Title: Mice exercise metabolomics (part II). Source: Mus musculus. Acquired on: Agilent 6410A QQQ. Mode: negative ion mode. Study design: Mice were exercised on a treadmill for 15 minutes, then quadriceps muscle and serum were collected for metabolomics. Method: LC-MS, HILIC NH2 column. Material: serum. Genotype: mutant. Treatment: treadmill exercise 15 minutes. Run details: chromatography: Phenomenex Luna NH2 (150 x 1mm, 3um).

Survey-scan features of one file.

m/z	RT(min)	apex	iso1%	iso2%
539.069	18.62	9.6e2	-	-
417.095	18.62	8.9e2	-	-
372.974	18.63	3.3e3	22	-
425.094	18.63	3.1e3	21	-
302.913	18.63	1.1e3	-	-
134.039	18.63	1.0e3	-	-
87.012	18.65	2.9e3	-	-
154.998	18.65	1.3e3	-	-
405.005	18.65	9.5e2	-	-
285.103	18.65	8.6e2	-	-
301.017	18.67	3.1e3	-	-
147.033	18.67	2.4e3	-	-
112.015	18.67	1.7e3	-	-
579.029	18.67	1.6e3	-	-
420.981	18.67	1.6e3	-	-
197.812	18.67	1.5e3	-	-
410.083	18.67	1.4e3	-	-
196.040	18.67	1.4e3	-	-
300.019	18.67	8.9e2	-	-
179.032	18.67	8.6e2	-	-
248.976	18.68	2.4e3	-	-
349.050	18.68	1.0e3	-	-
176.047	18.68	1.0e3	-	-
371.980	18.68	7.8e2	-	-
347.204	18.73	8.1e2	-	-
199.806	18.77	1.1e3	-	-
229.012	18.77	1.0e3	-	-
138.940	18.77	8.9e2	-	-
85.031	18.82	3.3e3	-	-
255.823	18.82	1.2e3	-	-
193.043	18.82	9.7e2	-	-
364.888	18.82	9.7e2	-	-
85.033	18.83	2.8e3	-	-
249.038	18.83	2.5e3	-	-
310.905	18.83	9.8e2	-	-
110.901	18.85	8.6e2	-	-
263.053	18.87	9.0e2	-	-
257.823	18.88	1.3e3	-	-
173.959	18.88	1.2e3	-	-
404.997	18.88	9.8e2	-	-
248.047	18.88	8.9e2	-	-
160.843	18.90	1.4e3	-	-
487.285	18.92	2.0e3	-	-
248.043	18.92	8.6e2	-	-
372.974	18.92	8.6e2	-	-
348.047	18.93	2.3e3	-	-
194.908	18.93	1.2e3	-	-
199.808	18.93	1.1e3	-	-
345.093	18.93	1.1e3	-	-
306.077	18.95	2.5e3	23	-
292.893	18.95	1.9e3	-	-
489.281	18.97	1.2e3	-	-
168.993	18.97	1.1e3	-	-
193.053	18.97	7.8e2	-	-
174.955	18.98	2.1e3	-	-
488.283	18.98	8.0e2	-	-
982.998	19.00	1.7e3	-	-
116.963	19.00	9.1e2	-	-
234.923	19.02	2.3e3	-	-
274.054	19.02	1.6e3	-	-
327.018	19.02	1.1e3	-	-
411.076	19.02	8.4e2	-	-
257.821	19.03	1.2e3	-	-
1040.036	19.05	8.5e2	-	-
162.841	19.07	1.5e3	-	-
134.898	19.10	1.3e3	-	-
503.277	19.10	1.1e3	-	-
345.093	19.10	8.9e2	-	-
195.813	19.12	1.8e3	-	-
339.035	19.12	1.3e3	-	-
330.923	19.12	1.3e3	-	-
171.143	19.12	8.6e2	-	-
261.061	19.13	1.3e3	-	-
199.808	19.13	1.2e3	-	-
157.125	19.15	1.7e3	-	-
212.928	19.15	9.3e2	-	-
289.912	19.18	8.0e2	-	-
233.926	19.20	2.6e3	-	-
197.810	19.20	2.2e3	-	-
248.044	19.20	9.9e2	-	-
297.826	19.22	1.1e3	-	-
229.015	19.22	9.7e2	-	-
292.896	19.23	1.6e3	-	-
167.981	19.25	1.6e3	-	-
78.962	19.25	8.2e2	-	-
263.054	19.27	7.9e2	-	-
261.058	19.28	1.1e3	-	-
174.956	19.30	1.9e3	-	-
325.021	19.32	2.2e3	-	-
635.356	19.32	8.4e2	-	-
327.023	19.32	8.1e2	-	-
214.920	19.33	1.4e3	-	-
261.062	19.33	1.0e3	-	-
250.984	19.33	1.0e3	-	-
339.037	19.35	1.3e3	-	-
285.101	19.35	7.9e2	-	-
330.922	19.37	1.0e3	-	-
268.906	19.37	9.9e2	-	-
345.095	19.37	9.7e2	-	-
257.928	19.37	7.9e2	-	-
249.039	19.40	3.1e3	-	-
1090.890	19.40	8.1e2	-	-
193.057	19.42	8.8e2	-	-
176.046	19.43	9.2e2	-	-
346.060	19.45	2.2e3	-	-
504.001	19.45	1.9e3	-	-
483.982	19.45	1.6e3	-	-
194.910	19.45	1.5e3	-	-
521.938	19.45	1.3e3	-	-
111.011	19.45	1.1e3	-	-
192.024	19.45	1.0e3	-	-
499.955	19.47	2.1e3	19	60
853.050	19.47	1.4e3	-	-
537.912	19.47	1.4e3	-	-
485.973	19.47	1.3e3	-	-
539.908	19.47	1.0e3	-	-
138.943	19.47	9.7e2	-	-
408.013	19.48	7.9e2	-	-
261.060	19.50	1.5e3	-	-
233.928	19.52	2.7e3	-	-
327.019	19.52	9.7e2	-	-
143.107	19.53	8.3e2	-	-
274.052	19.58	1.3e3	-	-
880.021	19.58	8.0e2	-	-
384.993	19.58	7.9e2	-	-
418.111	19.60	2.6e3	-	-
503.273	19.60	1.3e3	-	-
250.979	19.60	1.1e3	-	-
289.911	19.60	9.4e2	-	-
290.911	19.60	7.7e2	-	-
160.844	19.62	1.7e3	-	-
339.032	19.62	1.3e3	-	-
234.923	19.63	2.2e3	-	-
283.266	19.65	1.7e3	-	-
219.848	19.65	1.2e3	-	-
233.926	19.67	2.9e3	-	-
214.914	19.67	1.1e3	-	-
212.928	19.67	8.3e2	-	-
209.937	19.68	1.8e3	-	-
255.824	19.68	1.3e3	-	-
248.043	19.68	9.7e2	-	-
193.055	19.72	8.0e2	-	-
268.906	19.73	9.8e2	-	-
249.040	19.75	2.3e3	-	-
162.841	19.78	1.7e3	-	-
306.076	19.80	2.4e3	-	-
197.808	19.80	2.0e3	-	-
314.904	19.82	9.3e2	-	-
229.016	19.82	7.7e2	-	-
196.907	19.83	1.2e3	-	-
214.916	19.85	1.4e3	-	-
380.021	19.90	1.4e3	-	-
327.020	19.90	8.1e2	-	-
255.827	19.93	1.5e3	-	-
157.127	19.93	1.0e3	-	-
289.912	19.93	1.0e3	-	-
285.101	19.93	9.5e2	-	-
248.973	19.97	1.9e3	-	-
330.921	19.97	1.5e3	-	-
257.927	19.97	1.1e3	-	-
345.012	20.00	2.0e3	-	-
134.896	20.00	7.7e2	-	-
174.954	20.02	2.1e3	-	-
214.919	20.02	1.7e3	-	-
433.297	20.02	1.2e3	26	-
297.826	20.02	1.0e3	-	-
197.808	20.03	2.2e3	-	-
229.016	20.03	9.7e2	-	-
246.896	20.03	8.6e2	-	-
143.110	20.05	9.8e2	-	-
176.047	20.07	1.3e3	-	-
160.845	20.08	1.7e3	-	-
345.092	20.08	8.2e2	-	-
255.823	20.10	1.4e3	-	-
132.939	20.12	1.4e3	-	-
462.068	20.12	1.0e3	-	-
274.883	20.12	8.2e2	-	-
283.267	20.13	1.5e3	-	-
219.845	20.15	8.8e2	-	-
138.941	20.15	7.8e2	-	-
258.922	20.17	3.5e3	-	-
366.889	20.17	1.5e3	-	-
191.020	20.18	3.5e3	-	-
268.903	20.18	1.2e3	-	-
255.234	20.20	3.3e3	-	-
156.944	20.20	8.3e2	-	-
191.023	20.22	3.4e3	-	-
947.926	20.22	9.4e2	117	-
197.813	20.23	1.8e3	-	-
503.282	20.23	9.6e2	-	-
489.280	20.25	9.5e2	-	-
214.920	20.27	1.4e3	-	-
255.827	20.27	1.3e3	-	-
335.905	20.27	8.2e2	-	-
336.901	20.28	3.3e3	-	-
209.937	20.28	2.0e3	-	-
294.997	20.28	1.3e3	-	-
339.036	20.30	9.1e2	-	-
198.961	20.32	8.4e2	-	-
749.250	20.33	1.0e3	-	-
257.930	20.35	1.2e3	-	-
311.910	20.35	1.1e3	-	-
138.945	20.35	8.7e2	-	-
635.358	20.37	8.4e2	-	-
327.017	20.38	8.7e2	-	-
299.822	20.38	7.9e2	-	-
219.852	20.40	9.5e2	-	-
285.105	20.40	8.5e2	-	-
287.914	20.42	2.3e3	-	-
197.809	20.42	2.1e3	-	-
156.946	20.42	1.1e3	-	-
176.046	20.42	9.8e2	-	-
364.891	20.47	2.6e3	-	-
314.907	20.47	1.0e3	-	-
219.849	20.48	9.4e2	-	-
160.849	20.50	1.5e3	-	-
257.826	20.50	1.3e3	-	-
335.907	20.50	9.5e2	-	-
299.825	20.50	7.9e2	-	-
297.828	20.52	1.5e3	-	-
162.846	20.52	1.4e3	-	-
136.939	20.53	2.4e3	-	-
442.869	20.53	8.8e2	-	-
155.948	20.53	8.8e2	-	-
306.079	20.55	2.6e3	-	-
312.910	20.55	2.2e3	-	-
155.952	20.55	7.9e2	-	-
174.960	20.57	2.2e3	-	-
194.916	20.57	1.3e3	-	-
199.811	20.57	1.0e3	-	-
255.239	20.58	3.3e3	-	-
191.021	20.58	2.8e3	-	-
287.919	20.58	2.1e3	-	-
314.911	20.58	1.3e3	-	-
982.989	20.58	9.7e2	-	-
233.931	20.60	3.3e3	-	-
191.027	20.60	3.0e3	-	-
234.928	20.60	2.9e3	-	-
195.817	20.60	1.7e3	-	-
173.965	20.60	1.5e3	-	-
272.887	20.62	8.1e2	-	-
257.821	20.63	1.9e3	-	-
311.908	20.63	8.7e2	-	-
290.906	20.63	8.0e2	-	-
234.925	20.65	3.1e3	-	-
547.159	20.65	1.9e3	26	-
134.897	20.65	8.6e2	-	-
310.909	20.67	2.0e3	-	-
325.027	20.67	1.4e3	-	-
396.873	20.67	1.3e3	-	-
325.020	20.68	1.4e3	-	-
132.938	20.68	1.1e3	-	-
287.917	20.70	1.9e3	-	-
160.845	20.70	1.7e3	-	-
426.031	20.70	1.2e3	-	-
199.810	20.72	1.1e3	-	-
234.926	20.73	3.2e3	-	-
283.267	20.73	1.6e3	-	-
143.112	20.73	7.9e2	-	-
332.916	20.75	8.0e2	-	-
364.892	20.77	2.8e3	-	-
426.023	20.77	1.8e3	-	-
157.129	20.77	9.8e2	-	-
997.014	20.77	8.0e2	-	-
209.936	20.78	1.9e3	-	-
249.041	20.80	1.6e3	-	-
347.043	20.80	1.6e3	-	-
259.925	20.80	1.0e3	-	-
339.036	20.80	8.2e2	-	-
306.077	20.83	2.8e3	-	-
196.907	20.83	1.4e3	-	-
199.806	20.83	8.5e2	-	-
221.842	20.83	7.8e2	-	-
212.931	20.83	7.7e2	-	-
292.894	20.85	2.8e3	-	-
372.975	20.85	8.9e2	-	-
233.926	20.87	3.3e3	-	-
487.289	20.87	1.4e3	-	-
299.822	20.88	1.0e3	-	-
197.811	20.90	2.0e3	-	-
214.917	20.92	1.8e3	-	-
249.037	20.92	1.8e3	-	-
255.826	20.92	1.3e3	-	-
433.298	20.92	1.0e3	-	-
143.112	20.92	9.4e2	-	-
198.957	20.92	9.3e2	-	-
338.898	20.92	8.6e2	-	-
489.282	20.93	1.1e3	-	-
396.868	20.97	1.8e3	-	-
157.126	20.97	1.6e3	-	-
710.267	20.97	1.5e3	48	-
285.100	20.97	1.1e3	-	-
132.941	20.98	1.2e3	-	-
261.061	20.98	1.0e3	-	-
211.937	20.98	9.4e2	-	-
294.995	21.00	9.8e2	-	-
268.904	21.02	9.6e2	-	-
174.956	21.03	2.0e3	-	-
249.042	21.03	1.8e3	-	-
396.866	21.03	1.7e3	-	-
299.826	21.03	9.8e2	-	-
155.950	21.03	9.7e2	-	-
192.906	21.03	8.0e2	-	-
285.104	21.03	7.7e2	-	-
289.913	21.05	1.2e3	-	-
274.882	21.05	8.3e2	-	-
247.043	21.08	3.3e3	-	-
173.959	21.08	1.7e3	-	-
314.907	21.10	1.3e3	-	-
958.972	21.10	1.2e3	-	-
310.908	21.13	1.9e3	-	-
259.924	21.13	1.1e3	-	-
132.943	21.13	8.0e2	-	-
116.965	21.15	8.3e2	-	-
234.928	21.17	3.1e3	-	-
209.938	21.17	2.2e3	-	-
249.042	21.17	1.8e3	-	-
347.045	21.17	1.5e3	-	-
337.902	21.17	1.1e3	-	-
211.935	21.17	7.7e2	-	-
255.236	21.18	3.1e3	-	-
287.916	21.18	2.4e3	-	-
176.049	21.18	1.2e3	-	-
274.887	21.18	9.5e2	-	-
171.143	21.18	8.9e2	-	-
249.037	21.20	1.6e3	-	-
199.807	21.20	1.1e3	-	-
157.126	21.20	1.1e3	-	-
332.918	21.20	1.0e3	-	-
233.927	21.22	3.6e3	-	-
195.816	21.22	1.4e3	-	-
257.823	21.22	1.2e3	-	-
268.903	21.22	9.4e2	-	-
257.927	21.23	1.5e3	-	-
503.278	21.23	1.2e3	-	-
299.822	21.23	1.0e3	-	-
156.948	21.23	8.9e2	-	-
132.939	21.25	1.1e3	-	-
261.064	21.27	1.1e3	-	-
196.907	21.28	1.1e3	-	-
255.826	21.30	1.3e3	-	-
306.080	21.32	2.4e3	-	-
174.958	21.32	2.0e3	-	-
283.268	21.32	1.7e3	-	-
313.914	21.32	7.9e2	-	-
136.941	21.33	2.7e3	-	-
132.942	21.33	1.1e3	-	-
372.977	21.33	9.0e2	-	-
247.046	21.35	3.3e3	-	-
261.059	21.35	9.0e2	-	-
433.299	21.37	8.5e2	-	-
311.911	21.38	1.3e3	-	-
330.921	21.40	2.0e3	25	-
195.813	21.40	1.6e3	-	-
461.273	21.43	8.4e2	-	-
314.905	21.45	1.4e3	-	-
332.917	21.45	1.1e3	-	-
503.282	21.45	9.1e2	41	-
285.105	21.45	7.7e2	-	-
337.900	21.47	1.2e3	-	-
132.939	21.47	1.2e3	-	-
313.908	21.47	9.4e2	-	-
209.070	21.53	7.8e2	-	-
194.913	21.55	1.5e3	-	-
310.904	21.57	2.2e3	-	-
196.905	21.57	1.4e3	-	-
234.928	21.58	2.8e3	-	-
505.990	21.58	2.7e3	16	-
214.917	21.58	1.4e3	-	-
257.929	21.58	1.4e3	-	-
248.976	21.58	1.4e3	-	-
160.846	21.58	1.4e3	-	-
285.099	21.58	9.3e2	-	-
276.936	21.60	8.5e2	-	-
297.826	21.62	1.2e3	-	-
287.913	21.63	2.1e3	-	-
249.039	21.63	1.4e3	-	-
132.941	21.63	8.7e2	-	-
338.898	21.65	1.3e3	-	-
440.872	21.65	1.0e3	-	-
155.950	21.65	1.0e3	-	-
247.044	21.67	3.0e3	-	-
337.899	21.67	1.2e3	-	-
285.103	21.67	9.5e2	-	-
477.263	21.68	8.1e2	-	-
209.938	21.70	1.6e3	-	-
261.062	21.70	1.1e3	-	-
198.955	21.70	1.1e3	-	-
365.891	21.70	8.1e2	-	-
255.236	21.73	3.0e3	-	-
156.948	21.73	9.5e2	-	-
299.821	21.73	8.6e2	-	-
115.081	21.75	8.0e2	-	-
330.926	21.78	1.9e3	-	-
366.890	21.78	1.6e3	-	-
157.126	21.78	1.5e3	-	-
311.914	21.78	1.1e3	-	-
299.825	21.78	9.5e2	-	-
338.903	21.80	9.0e2	-	-
246.895	21.80	8.6e2	-	-
